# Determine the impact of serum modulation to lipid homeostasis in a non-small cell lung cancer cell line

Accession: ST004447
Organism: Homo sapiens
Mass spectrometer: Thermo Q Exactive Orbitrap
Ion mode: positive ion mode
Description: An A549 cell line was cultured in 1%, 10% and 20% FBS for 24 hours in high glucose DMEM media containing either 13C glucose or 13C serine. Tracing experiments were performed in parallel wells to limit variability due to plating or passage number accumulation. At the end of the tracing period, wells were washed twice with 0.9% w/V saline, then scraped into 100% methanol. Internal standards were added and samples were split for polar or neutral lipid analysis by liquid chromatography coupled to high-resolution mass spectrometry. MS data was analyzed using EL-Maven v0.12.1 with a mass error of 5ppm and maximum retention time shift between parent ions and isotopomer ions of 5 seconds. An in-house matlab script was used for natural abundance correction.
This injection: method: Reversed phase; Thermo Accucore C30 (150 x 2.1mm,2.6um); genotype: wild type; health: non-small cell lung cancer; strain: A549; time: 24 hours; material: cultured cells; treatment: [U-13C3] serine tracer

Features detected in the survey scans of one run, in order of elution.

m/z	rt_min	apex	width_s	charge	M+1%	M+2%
689.562	26.81	2.9e5	10	1	43	-
1293.218	26.81	1.6e5	6	1	80	46
1340.163	26.81	1.5e5	8	-	-	-
988.943	26.81	9.8e4	9	-	-	-
1354.370	26.81	9.7e4	93	-	-	-
1331.080	26.83	1.1e5	8	-	-	-
1341.165	26.84	1.4e5	7	1	84	-
848.515	26.84	9.6e4	29	-	-	-
1088.956	26.85	2.9e5	8	1	68	39
697.668	26.85	1.9e5	10	-	-	-
670.242	26.85	1.1e5	73	-	-	-
1029.836	26.85	9.4e4	11	1	88	-
1345.248	26.85	4.3e5	8	1	98	81
965.850	26.85	4.2e5	10	1	61	22
1332.083	26.86	1.1e5	9	-	-	-
520.395	26.86	9.6e4	29	-	-	-
607.456	26.87	9.2e4	17	-	-	-
1350.204	26.87	9.2e4	5	1	76	-
1013.929	26.90	2.6e5	21	1	42	-
939.834	26.91	2.4e5	16	-	-	-
1371.266	26.91	1.4e5	6	1	82	52
1037.929	26.92	2.4e5	11	-	-	-
1228.299	26.92	1.1e5	212	-	-	-
1012.926	26.93	3.7e5	18	-	-	-
725.620	26.95	1.3e5	7	1	59	-
984.895	26.97	8.5e4	8	-	-	-
940.838	26.98	1.5e5	16	-	-	-
1010.910	26.99	2.3e5	9	-	-	-
682.649	27.01	2.1e5	8	1	53	-
1298.173	27.02	1.0e5	5	1	103	63
1293.217	27.03	5.5e5	7	1	94	52
1038.939	27.04	1.9e5	19	-	-	-
1307.233	27.04	1.2e5	5	1	88	-
453.238	27.04	9.4e4	79	-	-	-
746.681	27.05	6.0e5	8	1	55	16
1250.175	27.05	1.9e5	6	1	95	-
1371.264	27.06	9.6e4	6	-	-	-
1272.157	27.07	5.6e5	6	1	97	45
962.928	27.07	9.5e4	6	-	-	-
549.416	27.07	9.1e4	64	-	-	-
1048.925	27.08	1.2e5	9	1	72	-
670.650	27.09	1.2e5	7	1	49	-
910.871	27.10	3.6e5	9	1	25	-
1252.183	27.10	1.1e5	7	-	-	-
1271.213	27.10	8.9e4	6	-	-	-
1397.279	27.11	1.1e5	6	1	92	-
777.652	27.12	1.7e5	8	1	56	-
913.818	27.13	1.9e5	10	1	65	-
1000.926	27.15	2.6e5	11	-	-	-
1001.929	27.17	2.1e5	10	1	41	-
1065.960	27.21	1.1e5	11	-	-	-
817.885	27.22	9.3e4	8	1	57	-
974.911	27.23	4.0e5	12	1	81	27
1064.955	27.24	1.8e5	9	-	-	-
656.634	27.27	3.2e5	8	1	48	-
682.649	27.30	3.6e5	8	1	47	-
661.589	27.31	1.0e5	6	-	-	-
798.712	27.36	3.9e5	8	1	63	-
324.237	27.48	9.8e4	579	-	-	-
1062.941	27.49	7.3e5	8	1	78	-
948.895	27.51	2.5e5	23	1	63	-
892.869	27.53	1.4e5	10	-	-	-
575.560	27.53	8.6e4	402	-	-	-
322.176	27.53	8.8e4	5	-	-	-
1036.926	27.57	5.9e5	8	1	79	38
1019.896	27.57	1.9e5	9	1	61	-
656.633	27.59	1.6e5	8	-	-	-
993.881	27.64	3.1e5	10	1	79	-
922.880	27.64	2.2e5	11	1	61	-
866.854	27.66	3.5e5	8	1	59	-
1009.855	27.68	9.2e4	15	-	-	-
372.100	27.69	2.3e5	873	-	-	-
1040.956	27.73	1.5e5	24	1	70	-
1064.956	27.79	3.3e5	8	1	79	-
701.620	27.81	2.3e5	8	-	-	-
722.680	27.84	3.3e5	9	1	49	-
702.623	27.84	1.3e5	9	-	-	-
1314.313	27.86	1.3e5	354	-	-	-
297.184	27.86	1.0e5	502	-	-	-
587.311	27.87	9.2e4	480	-	-	-
1038.941	27.88	2.4e5	9	1	71	-
748.696	27.89	5.5e5	8	1	54	15
967.866	27.89	3.1e5	11	-	-	-
497.259	27.91	9.8e4	426	-	-	-
379.238	27.92	7.3e5	833	-	-	-
968.869	27.93	1.8e5	13	1	48	-
1090.972	27.96	2.2e5	9	1	81	35
774.712	27.98	4.3e5	9	1	71	17
1028.957	28.00	1.3e5	9	1	68	-
941.850	28.02	1.5e5	9	-	-	-
1064.956	28.05	2.4e5	7	1	67	-
942.854	28.06	1.1e5	8	-	-	-
800.727	28.07	2.9e5	8	1	64	20
1329.223	28.12	8.6e4	3	-	-	-
675.605	28.13	2.9e5	8	1	46	-
1323.264	28.13	2.0e5	5	1	93	53
480.157	28.18	4.3e5	948	-	-	-
950.911	28.21	1.4e5	11	-	-	-
630.331	28.24	1.4e5	23	-	-	-
710.680	28.29	8.8e4	8	-	-	-
852.249	28.29	8.5e4	23	-	-	-
1002.941	28.30	3.0e5	21	1	67	-
292.133	28.30	1.7e5	589	-	-	-
443.340	28.30	1.2e5	636	-	-	-
538.509	28.31	1.3e5	372	-	-	-
310.143	28.34	1.7e5	416	-	-	-
1066.972	28.34	1.4e5	9	1	80	-
496.275	28.34	1.2e5	734	-	-	-
976.927	28.37	4.4e5	10	1	77	25
1041.961	28.41	1.1e5	10	-	-	-
1042.972	28.42	2.5e5	14	1	67	32
299.079	28.45	1.0e5	440	-	-	-
1064.957	28.45	9.3e4	8	1	67	-
630.331	28.47	1.6e5	38	-	-	-
950.911	28.49	2.7e5	9	1	61	24
543.340	28.50	8.6e4	22	-	-	-
593.569	28.55	1.4e5	559	-	-	-
750.712	28.60	3.1e5	7	1	50	-
1021.912	28.69	1.8e5	9	1	63	-
518.497	28.69	1.6e5	403	-	-	-
232.075	28.70	3.3e5	799	-	-	-
1354.370	28.70	8.9e4	150	-	-	-
315.195	28.71	2.4e5	553	-	-	-
574.558	28.71	1.9e5	445	-	-	-
512.379	28.71	1.1e5	466	-	-	-
303.195	28.71	9.8e4	554	-	-	-
596.379	28.71	8.6e4	63	-	-	-
630.332	28.74	1.5e5	5	1	41	-
995.897	28.80	3.5e5	9	1	73	22
1164.287	28.80	1.1e5	390	-	-	-
729.651	28.80	1.1e5	8	1	68	-
993.951	28.82	2.1e5	8	-	-	-
369.351	28.83	4.0e5	10	1	32	-
776.728	28.85	5.1e5	8	1	54	19
313.273	28.94	9.2e4	542	-	-	-
969.882	28.95	1.4e5	9	1	68	-
285.148	28.95	9.0e4	390	-	-	-
1068.989	28.98	8.9e4	10	-	-	-
415.127	29.00	2.7e5	847	-	-	-
630.622	29.00	1.1e5	326	-	-	-
565.538	29.03	1.9e5	408	-	-	-
602.589	29.08	1.6e5	364	-	-	-
343.105	29.08	1.3e5	705	-	-	-
330.208	29.08	8.9e4	15	-	-	-
236.113	29.09	7.1e5	918	1	8	-
299.061	29.11	5.4e5	930	-	-	-
301.216	29.11	9.3e4	511	-	-	-
1036.261	29.12	1.5e5	458	-	-	-
240.232	29.17	1.1e5	440	-	-	-
287.079	29.18	2.1e5	570	-	-	-
1071.003	29.18	9.0e4	12	1	74	-
698.680	29.19	1.4e5	8	1	40	-
1004.957	29.22	2.1e5	10	1	72	35
297.082	29.25	6.9e5	898	-	-	-
250.086	29.25	2.9e5	806	-	-	-
311.164	29.25	1.1e5	480	-	-	-
844.224	29.27	2.2e5	489	-	-	-
397.237	29.27	1.3e5	445	-	-	-
1378.325	29.32	1.2e5	374	1	41	-
510.478	29.33	1.5e5	435	-	-	-
978.942	29.37	1.3e5	9	-	-	-
546.528	29.39	2.6e5	492	-	-	-
979.945	29.40	1.1e5	10	-	-	-
1100.274	29.43	1.3e5	334	-	-	-
547.531	29.43	1.0e5	377	-	-	-
549.416	29.47	8.7e4	161	-	-	-
1044.988	29.47	2.3e5	23	-	-	-
453.238	29.48	8.9e4	87	-	-	-
1045.991	29.53	1.9e5	23	-	-	-
780.749	29.54	8.5e4	9	-	-	-
342.107	29.56	1.8e5	679	-	-	-
271.205	29.56	1.7e5	422	-	-	-
778.743	29.57	5.4e5	9	1	61	-
344.225	29.58	1.3e5	601	-	-	-
269.153	29.61	1.5e5	611	-	-	-
1023.927	29.64	1.1e5	9	1	67	-
329.211	29.75	1.4e5	425	-	-	-
716.199	29.77	2.2e5	461	-	-	-
322.176	29.78	9.4e4	5	-	-	-
908.235	29.79	1.5e5	316	-	-	-
757.683	29.81	1.9e5	8	1	60	-
992.957	29.83	5.9e5	9	1	69	27
369.351	29.83	4.8e5	10	1	29	-
482.153	29.87	9.6e4	559	-	-	-
382.279	29.92	2.2e5	904	-	-	-
780.211	29.98	2.1e5	453	-	-	-
327.159	30.00	9.2e4	409	-	-	-
223.096	30.03	2.1e5	614	-	-	-
338.144	30.03	1.8e5	619	-	-	-
313.179	30.03	1.4e5	550	-	-	-
226.042	30.09	9.6e4	524	-	-	-
1315.320	30.13	8.9e4	6	-	-	-
253.195	30.16	1.2e5	552	-	-	-
595.585	30.16	9.7e4	277	-	-	-
285.184	30.24	2.4e5	775	1	21	-
542.391	30.24	1.0e5	531	-	-	-
1073.019	30.24	1.0e5	14	-	-	-
391.284	30.24	9.8e4	546	-	-	-
726.711	30.28	9.0e4	8	-	-	-
355.069	30.30	6.4e5	961	-	-	-
766.743	30.38	1.2e5	8	1	55	-
225.043	30.46	6.1e5	854	-	-	-
224.063	30.48	1.5e5	619	-	-	-
1047.004	30.55	1.3e5	10	1	87	-
1186.288	30.72	1.1e5	380	-	-	-
1250.301	30.73	1.4e5	308	-	-	-
299.164	30.75	1.0e5	566	-	-	-
465.448	30.75	9.9e4	375	-	-	-
273.184	30.75	8.8e4	418	-	-	-
1122.275	30.77	9.8e4	216	-	-	-
652.187	30.78	1.7e5	453	-	-	-
1020.988	30.82	9.7e4	10	-	-	-
453.238	30.83	1.0e5	134	-	-	-
229.001	30.85	8.5e4	419	-	-	-
283.169	30.88	1.2e5	572	-	-	-
369.351	30.89	2.9e5	10	1	37	-
785.714	30.92	1.6e5	11	1	57	-
763.415	30.98	8.8e4	110	-	-	-
1292.311	31.01	1.0e5	20	-	-	-
340.348	31.01	9.1e4	335	-	-	-
910.257	31.01	8.9e4	107	-	-	-
304.248	31.10	1.1e5	866	-	-	-
298.082	31.11	1.3e5	630	-	-	-
1132.313	31.16	8.9e4	374	-	-	-
555.176	31.17	2.9e5	866	-	-	-
285.100	31.17	2.4e5	676	-	-	-
299.200	31.17	2.3e5	550	-	-	-
281.051	31.17	2.3e5	832	-	-	-
227.022	31.17	1.7e5	656	-	-	-
481.443	31.18	3.2e5	529	-	-	-
235.119	31.18	2.0e5	442	-	-	-
1101.051	31.20	9.6e4	11	-	-	-
509.475	31.24	4.1e5	604	-	-	-
389.111	31.24	3.8e5	854	-	-	-
338.217	31.24	1.8e5	965	-	-	-
567.555	31.24	1.2e5	295	-	-	-
373.098	31.25	1.9e5	851	-	-	-
371.162	31.25	1.6e5	701	-	-	-
909.260	31.25	1.3e5	188	-	-	-
566.572	31.25	9.9e4	475	-	-	-
355.368	31.29	1.3e5	500	-	-	-
484.462	31.30	9.1e4	112	-	-	-
850.253	31.34	9.6e4	6	-	-	-
394.196	31.36	1.1e5	99	-	-	-
516.292	31.45	9.3e4	61	-	-	-
321.315	31.45	8.6e4	542	-	-	-
249.133	31.48	1.7e5	943	-	-	-
249.185	31.48	9.3e4	580	-	-	-
754.743	31.49	2.5e5	9	1	56	-
369.351	31.49	1.1e5	12	-	-	-
523.489	31.50	9.0e4	376	-	-	-
596.379	31.51	8.6e4	104	-	-	-
511.490	31.52	2.7e5	372	-	-	-
556.297	31.52	1.0e5	442	-	-	-
972.249	31.53	1.6e5	525	-	-	-
390.110	31.59	9.8e4	559	-	-	-
406.138	31.60	1.8e5	765	-	-	-
271.169	31.64	4.7e5	830	-	-	-
332.119	31.64	1.5e5	621	-	-	-
322.174	31.64	1.4e5	277	-	-	-
251.149	31.64	1.1e5	536	-	-	-
539.522	31.65	1.9e5	343	-	-	-
219.195	31.65	1.0e5	580	-	-	-
289.058	31.66	1.1e5	546	-	-	-
836.237	31.68	1.0e5	137	-	-	-
269.190	31.71	1.7e5	594	-	-	-
630.331	31.72	1.9e5	321	-	-	-
417.228	31.81	4.9e5	944	1	11	-
272.172	31.89	1.1e5	450	-	-	-
925.270	31.96	8.6e4	123	-	-	-
467.428	31.97	8.8e4	427	-	-	-
493.480	32.03	1.0e5	307	-	-	-
329.174	32.03	8.8e4	428	-	-	-
682.486	32.09	9.0e4	468	-	-	-
380.241	32.11	2.0e5	564	-	-	-
446.119	32.12	9.1e4	340	-	-	-
910.257	32.16	8.7e4	116	-	-	-
287.200	32.17	1.3e5	528	-	-	-
578.437	32.17	8.8e4	47	-	-	-
279.159	32.18	3.4e5	884	1	18	-
301.179	32.19	1.3e5	642	-	-	-
588.176	32.21	1.0e5	325	-	-	-
498.469	32.29	9.7e4	455	-	-	-
483.459	32.31	2.3e5	358	-	-	-
551.483	32.31	2.2e5	433	-	-	-
481.156	32.33	1.3e5	685	-	-	-
1354.369	32.43	9.7e4	69	-	-	-
322.176	32.48	8.8e4	6	-	-	-
357.146	32.53	1.4e5	419	-	-	-
338.181	32.54	2.2e5	916	-	-	-
482.447	32.59	1.1e5	424	-	-	-
389.250	32.62	9.4e4	107	-	-	-
304.299	32.62	8.9e4	547	-	-	-
225.060	32.63	1.0e5	522	-	-	-
322.176	32.66	1.0e5	5	-	-	-
499.367	32.66	9.2e4	567	-	-	-
283.121	32.68	1.8e5	643	-	-	-
579.514	32.68	1.5e5	365	-	-	-
449.432	32.80	9.1e4	218	-	-	-
316.227	32.82	9.6e4	422	-	-	-
521.512	32.83	8.6e4	291	-	-	-
369.351	32.90	1.1e5	10	-	-	-
782.774	32.91	2.8e5	11	1	58	-
353.266	32.95	9.8e4	207	-	-	-
718.385	32.98	8.5e4	113	-	-	-
381.297	33.00	1.1e5	401	-	-	-
209.081	33.02	1.7e5	685	-	-	-
446.119	33.06	8.5e4	116	-	-	-
340.357	33.18	8.8e4	391	-	-	-
477.464	33.27	1.1e5	432	-	-	-
1333.660	33.27	8.8e4	3	-	-	-
721.576	33.34	1.1e5	176	-	-	-
322.176	33.36	9.6e4	4	-	-	-
512.494	33.42	1.1e5	308	-	-	-
520.395	33.45	8.9e4	97	-	-	-
552.485	33.46	9.0e4	347	-	-	-
516.292	33.48	9.9e4	174	-	-	-
360.323	33.56	4.4e5	303	-	-	-
523.452	33.58	1.8e5	278	-	-	-
438.306	33.58	8.6e4	565	-	-	-
322.174	33.60	1.4e5	75	-	-	-
1292.313	33.61	8.5e4	17	-	-	-
607.546	33.63	9.8e4	449	-	-	-
361.326	33.64	9.6e4	198	-	-	-
951.168	33.69	1.1e5	72	-	-	-
1079.192	33.79	1.1e5	117	-	-	-
368.425	33.85	3.8e5	642	-	-	-
685.435	33.86	1.4e5	95	-	-	-
203.052	33.92	1.7e5	56	-	-	-
369.428	33.92	1.2e5	80	-	-	-
1207.217	33.95	1.0e5	97	-	-	-
1015.180	33.96	1.2e5	156	-	-	-
1143.205	34.00	1.1e5	99	1	35	-
887.155	34.05	8.6e4	150	-	-	-
341.028	34.06	1.0e5	64	-	-	-
337.074	34.08	2.3e5	116	-	-	-
329.156	34.10	1.2e5	90	-	-	-
254.161	34.17	3.1e5	154	-	-	-
1335.242	34.28	1.0e5	102	-	-	-
327.141	34.29	1.0e5	103	-	-	-
1271.230	34.32	9.2e4	107	1	48	-
384.193	34.33	1.7e5	146	-	-	-
835.241	34.33	9.7e4	5	-	-	-
277.061	34.37	1.4e5	59	-	-	-
630.331	34.37	1.1e5	16	-	-	-
604.245	34.38	9.1e4	64	-	-	-
389.250	34.41	1.5e5	54	-	-	-
262.091	34.43	1.9e5	65	-	-	-
241.101	34.45	4.2e5	64	-	-	-
411.093	34.45	2.4e5	70	-	-	-
425.214	34.46	1.0e5	95	-	-	-
821.377	34.46	1.0e5	57	-	-	-
485.112	34.47	1.2e5	64	-	-	-
673.116	34.49	8.5e4	102	-	-	-
263.083	34.50	1.0e5	54	-	-	-
299.065	34.51	1.4e5	28	-	-	-
487.032	34.54	9.5e4	40	-	-	-
285.065	34.55	9.7e4	66	-	-	-
366.108	34.56	1.1e5	50	-	-	-
343.136	34.57	1.3e5	71	-	-	-
646.275	34.57	1.1e5	49	-	-	-
241.068	34.57	8.6e4	47	-	-	-
393.297	34.62	2.4e5	70	1	21	-
277.082	34.63	3.7e5	53	-	-	-
284.073	34.63	1.9e5	59	-	-	-
419.044	34.63	1.7e5	40	-	-	-
271.115	34.64	2.2e5	73	-	-	-
301.140	34.64	1.2e5	61	-	-	-
630.332	34.64	1.0e5	25	-	-	-
299.043	34.66	2.5e5	63	-	-	-
256.104	34.66	1.2e5	57	-	-	-
596.328	34.68	9.1e4	48	-	-	-
590.228	34.69	4.3e5	45	-	-	-
398.150	34.69	2.3e5	71	-	-	-
329.193	34.69	8.9e4	37	-	-	-
420.884	34.70	1.5e5	33	-	-	-
352.897	34.71	9.9e4	36	-	-	-
362.926	34.73	2.1e5	27	-	-	-
519.241	34.73	2.0e5	40	-	-	-
343.208	34.73	1.3e5	50	-	-	-
469.168	34.73	1.1e5	63	-	-	-
661.246	34.73	1.0e5	40	-	-	-
341.099	34.74	7.1e5	42	1	12	-
645.272	34.74	3.9e5	55	-	-	-
591.224	34.74	1.8e5	51	-	-	-
351.057	34.74	1.4e5	49	-	-	-
430.913	34.78	2.8e5	24	-	-	-
217.104	34.78	1.7e5	64	-	-	-
216.922	34.79	1.7e5	49	-	-	-
556.859	34.79	9.5e4	19	-	-	-
634.875	34.81	8.5e4	14	-	-	-
413.120	34.83	3.0e5	49	-	-	-
427.067	34.83	1.4e5	34	-	-	-
501.086	34.83	1.0e5	19	-	-	-
226.951	34.84	7.0e5	28	-	-	-
242.925	34.84	1.2e5	31	-	-	-
400.167	34.84	9.1e4	70	-	-	-
258.110	34.85	3.3e5	8	-	-	-
498.901	34.86	1.6e5	25	-	-	-
294.938	34.86	1.3e5	19	-	-	-
220.191	34.93	9.0e4	5	1	9	-
214.144	34.94	2.2e5	5	1	13	-
214.144	35.32	5.2e5	5	1	13	-
220.039	35.32	1.8e5	4	-	-	-
214.144	35.51	3.2e5	2	-	-	-
220.039	35.76	1.1e5	3	-	-	-
220.039	35.90	1.3e5	3	-	-	-
220.039	35.99	4.2e5	2	-	-	-
